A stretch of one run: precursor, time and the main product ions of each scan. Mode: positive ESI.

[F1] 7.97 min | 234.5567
95.058 293
96.937 130
102.009 124
102.037 143
110.069 117
113.059 120
113.961 176
114.015 124
114.037 303
117.932 120
119.027 146
120.043 374
120.082 179
121.095 127
135.945 114
137.007 189
137.070 140
149.107 130
151.933 140
169.867 120
170.051 117
173.072 192
178.031 312
178.187 137
190.033 999
209.113 166
211.046 117
232.114 163

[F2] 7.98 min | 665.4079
102.066 462
117.090 151
124.079 204
129.089 195
131.086 299
133.085 498
138.095 247
141.064 130
146.093 389
151.084 139
153.101 269
155.097 188
171.109 142
175.115 135
177.112 999
191.130 322
197.127 165
204.136 126
221.139 363
229.145 133
245.113 128
284.194 148
329.182 151
439.328 204
490.330 190
556.426 203
575.876 156
665.410 547

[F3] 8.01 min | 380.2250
97.099 47
129.100 269
190.032 174
240.231 158
241.235 52
257.198 66
260.082 76
295.057 212
321.243 70
323.674 124
323.930 61
324.177 86
365.275 52
374.972 74
375.723 172
375.973 150
376.222 122
376.782 47
380.226 999

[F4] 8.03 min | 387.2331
97.099 34
129.101 234
130.104 21
190.032 64
257.195 22
295.056 100
323.675 55
323.926 25
368.713 44
368.969 23
378.974 20
379.228 38
379.723 27
380.224 21
382.730 154
382.982 156
383.231 83
383.728 234
383.979 185
384.228 115
384.729 22
385.305 48
387.233 999

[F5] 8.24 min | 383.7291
97.100 24
129.101 190
190.032 99
257.197 56
260.082 47
295.056 128
312.732 29
319.672 24
321.245 74
323.677 107
323.929 62
324.177 52
368.715 35
374.723 27
374.974 42
375.223 51
379.226 179
379.725 110
379.977 68
380.225 27
382.228 26
383.729 999

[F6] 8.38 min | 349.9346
95.082 9
109.099 13
111.115 10
114.102 7
129.102 12
157.083 16
185.078 15
250.171 10
255.852 8
257.194 12
269.854 17
270.189 11
270.856 7
330.207 8
330.253 11
335.280 7
335.926 7
341.211 10
341.272 10
347.234 7
347.814 13
349.934 999

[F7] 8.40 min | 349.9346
95.084 10
107.966 9
109.099 6
121.099 6
123.113 8
129.101 12
151.098 6
157.081 9
171.114 5
185.079 10
249.837 8
250.169 6
255.850 8
269.857 7
296.188 6
335.927 13
344.259 10
349.934 999

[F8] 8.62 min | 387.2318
97.099 42
129.101 432
130.085 79
147.112 144
155.081 28
190.032 70
257.196 50
260.080 36
295.057 73
321.244 57
323.677 115
323.927 27
324.175 35
351.299 52
369.311 115
370.279 31
370.315 46
382.729 118
382.979 184
383.228 88
383.729 54
383.979 40
384.230 38
387.233 999

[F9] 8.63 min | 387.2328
129.101 372
130.085 54
130.106 25
147.111 131
155.080 25
190.031 56
257.196 26
260.080 38
295.057 91
312.733 28
321.244 40
323.676 73
323.928 49
369.310 84
370.310 25
378.225 29
378.725 36
382.730 86
382.979 146
383.230 134
383.728 49
383.979 25
385.288 27
387.233 999

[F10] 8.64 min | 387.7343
97.099 39
101.105 65
114.036 49
121.099 39
127.086 31
129.101 999
130.084 384
135.114 36
147.111 300
149.022 33
184.080 91
190.032 385
191.034 40
205.133 52
211.035 37
222.160 51
257.196 88
260.080 40
295.057 150
296.060 34
312.731 41
321.247 47
336.083 37
369.309 128
385.291 52

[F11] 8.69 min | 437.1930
101.106 71
102.066 57
109.100 64
113.963 47
129.101 95
142.006 40
149.022 43
151.089 61
159.981 46
170.001 42
183.009 43
187.114 37
190.034 47
199.088 43
211.151 44
250.153 43
254.246 47
255.979 36
281.826 45
293.038 36
295.058 47
295.198 38
300.167 37
303.121 85
399.228 38
419.476 41
433.981 38
437.192 999

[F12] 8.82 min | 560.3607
101.059 99
102.065 399
103.075 189
109.074 327
112.086 85
116.081 107
119.083 278
124.078 486
129.090 90
131.068 95
131.087 297
133.085 999
141.112 468
142.115 99
144.076 71
146.093 275
147.101 79
151.084 72
153.101 216
155.098 91
168.107 70
177.112 440
191.127 117
197.128 98
199.182 74
227.174 109
298.215 83
439.325 74

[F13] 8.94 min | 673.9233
101.058 198
102.065 253
103.073 149
109.073 179
124.079 199
129.089 225
131.087 176
133.084 999
143.116 112
146.092 146
147.101 176
151.082 77
153.100 163
155.098 78
160.109 88
171.112 240
173.117 91
175.114 89
177.112 390
185.129 153
191.127 109
197.128 131
221.139 84
242.149 285
341.217 84
355.235 88
437.191 85
454.306 84

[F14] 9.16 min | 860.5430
120.079 436
191.118 145
196.134 82
199.180 82
203.138 40
219.112 125
227.174 89
261.159 64
267.170 593
268.171 68
285.180 446
286.183 67
332.198 83
333.200 41
374.242 38
404.254 225
405.256 60
432.249 999
433.253 305
438.199 39
545.333 765
546.337 209
547.342 57
647.413 39
658.417 398
659.422 142
771.504 143
772.503 50

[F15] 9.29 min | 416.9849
95.048 51
107.084 41
119.084 999
121.091 32
127.147 169
129.053 41
129.102 50
133.063 132
135.079 181
149.021 194
150.026 36
226.221 35
281.138 62
293.172 32
295.057 34
315.266 47
333.280 174
351.291 45
365.306 149
366.307 42
366.945 32
371.230 32
393.221 32
413.265 33
414.272 33
414.432 32
415.210 105
416.987 47

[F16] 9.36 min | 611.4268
133.084 37
183.185 179
211.180 168
239.175 577
240.178 78
274.191 102
310.248 49
338.244 296
339.247 67
451.327 999
452.330 249
453.334 48

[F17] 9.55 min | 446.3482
129.102 12
257.195 11
360.275 12
366.278 34
367.269 12
385.290 20
415.652 12
420.326 11
421.653 13
422.325 14
426.327 17
426.660 14
428.805 21
434.340 81
434.673 42
435.015 24
435.343 14
436.673 13
440.345 271
440.679 181
441.012 100
441.346 23
442.302 22
442.342 16
444.282 70
444.342 23
444.678 34
446.348 999

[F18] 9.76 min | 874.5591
120.079 447
121.081 43
191.118 62
196.133 52
199.180 45
219.112 70
227.176 79
233.164 40
261.162 38
267.170 511
268.174 63
285.180 391
286.183 84
332.198 98
374.243 61
404.253 214
405.259 37
432.249 999
433.251 280
445.283 44
545.333 808
546.335 307
547.339 44
658.417 519
659.420 174
660.423 41
771.502 176
772.509 67

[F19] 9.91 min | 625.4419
112.110 101
225.196 233
253.191 556
254.194 109
274.191 134
324.265 82
352.259 482
353.262 99
465.343 999
466.347 234
467.349 35

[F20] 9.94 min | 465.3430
97.098 217
112.110 825
125.101 194
149.021 217
149.129 225
157.083 671
157.118 201
157.131 194
192.026 197
225.195 845
226.195 316
253.190 999
254.178 197
292.229 213
309.219 190
313.903 213
326.279 237
329.170 213
352.259 873
352.354 221
399.178 336
416.163 213
418.999 186
422.958 221
446.304 742
447.300 205
461.308 225
465.346 573

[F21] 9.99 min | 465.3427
111.078 87
118.085 62
123.115 62
129.103 88
137.089 47
142.084 52
151.146 65
225.196 88
253.192 122
254.195 62
254.245 47
255.117 49
285.135 49
294.280 60
296.297 196
310.154 69
325.273 999
325.338 51
326.275 160
327.290 61
330.169 60
352.261 103
399.180 55
429.804 68
440.669 55
446.298 172
447.309 79
463.338 102

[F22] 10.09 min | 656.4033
143.116 69
159.077 76
171.113 262
196.108 98
214.120 67
230.113 85
284.196 427
285.199 68
298.211 74
355.235 118
369.249 85
369.285 121
397.281 230
398.283 88
468.316 208
469.319 72
525.298 77
560.359 102
571.350 73
581.406 134
582.404 97
596.341 284
597.341 108
645.415 646
645.916 639
646.416 226
646.917 96
656.404 999

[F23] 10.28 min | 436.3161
100.074 808
133.084 45
137.070 999
138.072 81
151.084 34
169.097 89
179.081 715
180.066 140
180.084 71
196.108 598
197.111 35
339.263 62

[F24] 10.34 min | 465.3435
113.116 74
126.127 115
130.083 65
145.924 70
165.101 61
168.110 64
187.083 89
197.199 84
225.194 325
253.193 263
299.107 73
311.091 62
315.227 79
322.265 154
324.265 133
339.189 92
352.257 135
376.109 65
385.286 96
392.249 72
409.914 70
412.221 61
413.811 57
440.170 61
461.314 999
462.320 294
463.319 57
465.341 144

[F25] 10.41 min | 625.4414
126.125 92
127.129 46
133.087 50
144.079 46
161.106 65
196.131 39
225.196 269
239.209 60
253.190 369
254.190 47
260.175 118
267.204 68
274.191 130
325.268 38
352.259 727
353.265 69
366.276 66
460.315 177
461.314 75
465.343 998
466.347 235
467.347 52
594.397 38
622.394 999
623.396 493
623.493 35
625.448 51

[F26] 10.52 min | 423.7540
95.084 272
120.079 472
121.083 74
137.070 999
138.073 87
151.087 60
168.138 100
179.081 733
180.083 78
191.118 68
196.108 261
196.133 254
199.180 61
203.139 183
219.112 84
227.175 62
233.166 68
239.175 164
261.157 60
267.169 196
268.174 45
331.693 63
332.195 132
365.230 43
365.732 45
388.233 142
388.737 46
423.757 106

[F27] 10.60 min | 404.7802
95.084 35
109.075 55
111.113 51
115.072 30
120.081 37
123.118 34
137.070 999
138.074 135
179.081 195
180.088 41
191.016 34
196.107 97
196.134 39
267.172 61
363.316 30
401.282 55

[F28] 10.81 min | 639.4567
126.126 140
239.211 204
267.206 459
268.209 55
274.191 155
338.279 95
366.274 581
367.278 114
479.358 999
480.362 256
481.365 52

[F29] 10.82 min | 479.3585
109.099 77
126.127 502
132.979 84
140.106 249
146.972 84
151.048 73
189.042 78
191.039 77
197.137 78
239.211 442
240.214 136
267.207 999
268.207 96
269.214 78
315.156 89
319.162 72
320.257 77
335.183 81
338.283 225
352.986 75
366.275 627
367.273 107
395.276 90
399.130 73
441.299 84
460.317 95
461.242 70
474.010 75

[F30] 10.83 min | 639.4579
126.126 118
239.211 180
267.206 437
268.209 56
274.191 150
338.280 78
366.274 619
367.277 122
479.358 999
480.361 266
481.364 46

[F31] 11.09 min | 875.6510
137.070 260
179.081 87
196.108 999
197.109 69
403.297 59
420.321 210
421.326 55
438.333 78
460.313 208
461.318 63
874.013 45

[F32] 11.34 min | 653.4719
140.142 196
196.134 38
253.227 270
254.231 37
274.190 157
279.208 34
281.221 344
282.224 38
352.294 116
380.290 701
381.294 134
382.296 31
493.375 999
494.377 274
495.379 52

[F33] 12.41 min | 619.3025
119.084 146
120.087 35
129.054 7
130.058 6
216.922 7
311.165 11
312.168 12
313.180 6
329.171 5
598.325 9
601.296 55
602.297 23
603.295 7
619.305 999

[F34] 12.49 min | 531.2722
119.084 999
120.087 127
133.063 121
135.078 32
141.112 111
263.127 51

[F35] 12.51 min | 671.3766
98.070 44
112.085 220
119.084 224
133.063 37
141.112 999
142.115 75
263.127 39
267.123 41
323.183 30
531.274 120
532.275 44

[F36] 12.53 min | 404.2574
95.083 95
102.089 58
105.068 999
105.103 92
106.073 143
109.097 62
114.936 65
129.983 76
171.137 98
171.154 76
175.139 59
177.006 67
177.113 71
178.973 52
184.887 101
195.122 104
203.143 125
207.993 52
243.020 64
251.048 59
281.191 155
282.195 54
295.083 55
309.178 64
311.290 104
400.304 119
401.286 97
401.338 54

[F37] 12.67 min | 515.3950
95.082 133
107.967 117
133.086 166
135.005 123
141.107 154
184.096 123
185.078 999
201.022 123
210.081 148
223.045 123
226.949 327
237.184 123
245.115 163
283.179 210
307.261 240
327.202 287
350.256 882
350.763 231
353.266 379
359.261 120
391.203 200
447.120 123
511.271 133
511.958 126
512.409 170
512.482 136
513.742 179
515.391 148

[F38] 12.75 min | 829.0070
112.073 100
140.070 350
158.963 64
171.113 66
183.114 256
185.128 127
211.107 809
212.111 92
226.951 127
230.114 54
282.182 462
283.181 85
284.198 93
298.212 63
310.176 999
311.179 175
355.236 122
367.233 75
369.250 65
381.212 939
382.216 244
468.316 60
480.280 374
551.316 279
552.317 129
650.383 68
664.399 117
777.480 71

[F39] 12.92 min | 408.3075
95.031 68
108.041 105
109.047 33
122.058 41
129.986 51
136.072 93
138.084 49
150.088 149
151.095 37
164.105 175
178.119 169
179.127 96
192.136 95
206.152 109
220.168 35
221.174 248
236.162 38
248.161 104
249.169 37
250.178 999
251.181 104
266.172 235
267.176 38
406.292 41

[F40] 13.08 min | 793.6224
122.055 75
133.083 61
136.072 68
140.065 64
150.089 110
151.097 49
178.119 117
179.125 57
206.154 68
220.166 161
221.174 999
221.199 70
222.180 226
226.951 218
248.160 93
249.170 59
250.177 883
251.183 76
265.962 104
266.171 302
267.170 115
294.167 49
362.303 157
388.853 76
408.307 155
411.307 57
447.905 50
556.850 50

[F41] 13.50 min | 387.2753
95.083 380
109.099 386
116.982 178
123.116 178
144.950 156
146.972 143
150.988 533
152.985 158
166.984 226
168.981 180
170.995 152
173.008 178
178.996 138
189.004 178
199.005 158
207.069 136
208.994 729
210.989 206
238.024 152
239.020 163
241.022 999
243.019 511
244.020 213
254.142 296
338.200 184
341.201 189
341.305 281
385.291 220

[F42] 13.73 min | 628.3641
111.043 57
119.084 999
120.087 54
129.054 78
132.984 33
133.062 58
133.083 145
158.962 42
177.110 46
179.102 38
194.117 37
226.951 107
227.101 39
263.129 37
309.301 37
381.303 40
391.157 54
407.197 33
415.254 49
445.248 37
544.197 48
570.051 41
579.313 101
580.332 51
597.322 39
611.339 105
612.352 51
625.312 128

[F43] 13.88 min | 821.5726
98.069 50
112.085 321
119.084 514
120.087 44
141.112 999
142.115 54
146.095 35
679.455 42
681.471 144
682.476 63
722.498 153
723.502 74

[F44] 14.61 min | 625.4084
111.042 36
119.084 999
120.089 44
133.064 52
133.084 49
158.964 38
226.953 121
439.204 70
495.266 183
496.275 57
551.328 102
552.331 45
607.388 118
608.396 57
609.369 33
621.412 51

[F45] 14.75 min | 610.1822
147.064 153
149.043 132
167.055 40
221.084 316
222.085 51
223.082 32
239.094 163
266.998 178
268.000 36
281.051 218
282.052 51
285.010 109
286.010 35
299.061 157
300.062 35
326.966 32
355.070 999
356.070 329
357.068 178
358.068 45
371.101 31
400.984 107
401.984 30
415.036 73
416.036 35
418.994 46
489.057 32
610.185 87

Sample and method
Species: Xenorhabdus
MS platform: impact
Preparation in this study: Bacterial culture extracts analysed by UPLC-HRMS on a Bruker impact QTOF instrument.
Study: Xenorhabdus Photorhabdus GoetheUni
